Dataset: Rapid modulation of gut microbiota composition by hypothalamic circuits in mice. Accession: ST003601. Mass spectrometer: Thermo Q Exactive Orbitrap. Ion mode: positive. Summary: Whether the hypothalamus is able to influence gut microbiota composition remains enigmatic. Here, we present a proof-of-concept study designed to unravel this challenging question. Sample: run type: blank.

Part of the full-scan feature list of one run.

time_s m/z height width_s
1477 222.9541 1.7e4 39
1480 74.0601 5.0e5 19
1480 133.0317 5.3e4 16
1480 138.1156 3.5e4 23
1480 156.1131 2.9e4 96
1480 126.1277 2.5e4 87
1480 171.1128 2.4e4 196
1480 157.0059 1.9e4 45
1484 110.0270 2.9e4 45
1487 114.0629 7.6e4 77
1487 114.0337 3.6e4 113
1487 198.0042 2.5e4 142
1487 182.1387 2.3e4 16
1487 121.0841 2.2e4 42
1487 168.0654 2.2e4 23
1487 145.1084 2.1e4 55
1487 135.0916 2.0e4 80
1487 307.2820 1.9e4 35
1490 355.3394 1.8e4 19
1493 123.0553 4.9e5 32
1493 79.9898 4.7e5 38
1493 141.1134 4.6e5 119
1493 83.0579 3.0e5 35
1493 83.0401 1.5e5 68
1493 225.2072 9.3e4 74
1493 90.0943 4.7e4 23
1493 195.0055 2.6e4 151
1493 111.0441 2.6e4 87
1493 210.1236 2.3e4 71
1493 164.9204 2.1e4 35
1493 114.0733 1.9e4 84
1493 174.1489 1.9e4 35
1493 222.1122 1.9e4 23
1493 115.0726 1.8e4 35
1493 212.1391 1.7e4 45
1493 216.0065 1.6e4 23
1497 84.0574 4.1e5 206
1497 196.0968 3.3e4 125
1497 154.1227 2.7e4 35
1497 476.3060 2.3e4 26
1497 196.0038 2.0e4 67
1497 286.2372 1.7e4 26
1503 90.0943 4.0e4 19
1509 83.0809 1.5e5 45
1509 154.9901 5.6e4 199
1509 183.9651 2.6e4 61
1509 77.0364 2.4e4 16
1509 192.1017 2.2e4 45
1509 133.0970 1.9e4 61
1513 72.0809 3.3e5 90
1513 210.1124 3.9e4 170
1513 292.2267 3.7e4 97
1513 158.0811 3.1e4 142
1513 152.0584 2.9e4 135
1513 172.1080 2.0e4 22
1516 83.0405 1.5e5 16
1516 227.1249 2.5e4 29
1516 152.1182 2.4e4 235
1516 142.0611 2.2e4 151
1516 157.1335 2.0e4 58
1516 308.2941 1.8e4 19
1516 183.1127 1.7e4 51
1519 141.9581 6.9e4 186
1519 251.1850 2.7e4 167
1519 110.0270 2.4e4 19
1519 372.2892 2.2e4 32
1519 216.0065 2.0e4 22
1519 165.1122 1.8e4 26
1522 267.9624 5.1e4 122
1522 209.1383 2.2e4 22
1522 183.0877 2.2e4 122
1522 91.0883 2.1e4 87
1522 124.0393 1.8e4 35
1525 218.9810 5.0e4 132
1525 180.1382 1.7e4 29
1529 204.0867 2.2e4 35
1529 103.0947 1.6e4 32
1532 250.9723 3.6e4 183
1532 160.0968 2.2e4 26
1532 639.5739 2.2e4 35
1532 214.1185 2.1e4 135
1532 146.0600 1.7e4 29
1532 225.8809 1.5e4 35
1535 169.1335 2.7e4 318
1535 186.0873 2.1e4 45
1535 192.1382 1.8e4 32
1535 121.0589 1.7e4 26
1538 83.0468 2.5e4 83
1538 636.5530 1.9e4 32
1541 182.1539 1.8e4 16
1541 268.8739 1.7e4 35
1545 183.9852 2.7e4 19
1545 195.1128 1.9e4 32
1545 168.1130 1.8e4 32
1548 123.0552 4.9e5 32
1548 74.0601 3.7e5 55
1548 83.0398 1.5e5 35
1548 96.0574 6.1e4 113
1548 109.0760 3.0e4 71
1548 294.2271 2.8e4 164
